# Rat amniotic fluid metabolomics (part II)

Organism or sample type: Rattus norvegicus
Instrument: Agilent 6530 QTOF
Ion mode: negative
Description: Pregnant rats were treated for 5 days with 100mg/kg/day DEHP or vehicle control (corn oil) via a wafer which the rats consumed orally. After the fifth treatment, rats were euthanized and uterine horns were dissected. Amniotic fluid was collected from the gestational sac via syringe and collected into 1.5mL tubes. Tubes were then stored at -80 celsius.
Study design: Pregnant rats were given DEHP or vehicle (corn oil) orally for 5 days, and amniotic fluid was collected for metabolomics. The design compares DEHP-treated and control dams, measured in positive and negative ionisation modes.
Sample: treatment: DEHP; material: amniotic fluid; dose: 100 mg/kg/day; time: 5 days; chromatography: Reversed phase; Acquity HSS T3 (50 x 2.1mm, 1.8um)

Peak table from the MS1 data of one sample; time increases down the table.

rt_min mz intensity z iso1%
24.40 403.164 1.6e3 - -
24.40 876.576 1.6e3 1 70
24.40 939.535 1.5e3 1 42
24.40 429.188 1.3e3 - -
24.40 850.600 1.3e3 - -
24.40 888.505 1.2e3 1 63
24.40 363.946 9.6e2 - -
24.40 301.237 9.5e2 - -
24.41 219.955 1.0e3 - -
24.41 922.489 9.9e2 1 48
24.41 888.517 9.4e2 1 78
24.42 159.979 1.2e3 - -
24.43 138.895 3.7e3 - -
24.43 203.972 2.9e3 - -
24.43 128.880 2.3e3 - -
24.44 207.923 2.9e3 - -
24.44 209.833 1.5e3 - -
24.45 203.886 2.8e3 - -
24.45 362.945 2.7e3 - -
24.45 191.861 1.9e3 - -
24.45 348.951 1.8e3 - -
24.45 353.343 1.5e3 - -
24.45 179.841 9.6e2 - -
24.45 197.808 2.3e3 - -
24.45 269.838 1.2e3 - -
24.45 900.504 9.3e2 1 53
24.46 201.889 4.0e3 - -
24.46 832.514 2.6e3 1 49
24.46 215.869 1.4e3 - -
24.47 842.548 2.7e3 1 60
24.47 193.858 1.6e3 - -
24.47 125.874 1.6e3 - -
24.47 982.533 1.4e3 1 53
24.47 988.547 1.3e3 1 68
24.47 414.887 1.2e3 - -
24.47 127.872 1.1e3 - -
24.47 838.595 1.1e3 1 56
24.47 271.835 9.9e2 - -
24.48 207.836 4.6e3 - -
24.48 920.563 3.8e3 1 55
24.48 232.916 1.2e3 - -
24.48 369.240 1.2e3 - -
24.49 134.885 3.9e3 - -
24.49 195.814 1.9e3 - -
24.49 199.804 1.3e3 - -
24.49 910.530 1.2e3 1 63
24.49 279.869 9.7e2 - -
24.50 740.522 2.3e3 1 45
24.50 790.562 2.2e3 1 47
24.50 159.977 1.0e3 - -
24.51 590.219 3.5e3 1 36
24.51 393.164 1.7e3 - -
24.51 594.213 1.1e3 1 37
24.51 175.958 1.0e3 - -
24.52 600.246 4.2e3 1 35
24.52 596.293 2.5e3 1 35
24.52 189.870 9.7e2 - -
24.53 586.265 3.3e3 1 38
24.53 876.477 1.9e3 1 47
24.53 519.404 1.8e3 1 29
24.53 877.479 9.4e2 - -
24.54 814.502 3.6e3 1 50
24.54 944.462 1.7e3 1 55
24.54 818.548 1.5e3 1 55
24.54 882.485 1.4e3 1 57
24.54 804.479 1.0e3 - -
24.55 138.896 2.6e3 - -
24.55 598.497 1.8e3 - -
24.55 140.897 9.3e2 - -
24.56 198.931 1.2e3 - -
24.56 381.259 1.1e3 - -
24.56 608.524 9.4e2 - -
24.59 905.556 2.5e3 - -
24.59 911.572 1.9e3 1 73
24.59 973.544 1.8e3 1 50
24.59 833.554 1.5e3 1 60
24.59 599.502 9.5e2 - -
24.60 551.188 1.5e3 - -
24.60 861.546 1.2e3 1 71
24.60 221.944 1.1e3 - -
24.60 566.247 4.9e3 1 37
24.60 788.975 3.7e3 - -
24.60 585.528 3.6e3 1 22
24.60 126.882 1.5e3 - -
24.60 179.898 1.4e3 - -
24.60 512.279 1.3e3 - -
24.60 180.899 1.3e3 - -
24.60 167.836 1.2e3 - -
24.60 513.283 1.1e3 - -
24.61 110.976 4.8e3 - -
24.61 790.506 4.1e3 1 42
24.61 170.871 4.0e3 - -
24.61 774.609 3.3e3 - -
24.61 293.179 3.1e3 - -
24.61 172.869 2.9e3 - -
24.61 165.895 2.5e3 - -
24.61 500.299 2.4e3 - -
24.61 393.172 2.4e3 - -
24.61 215.033 2.3e3 - -
24.61 520.243 2.2e3 1 44
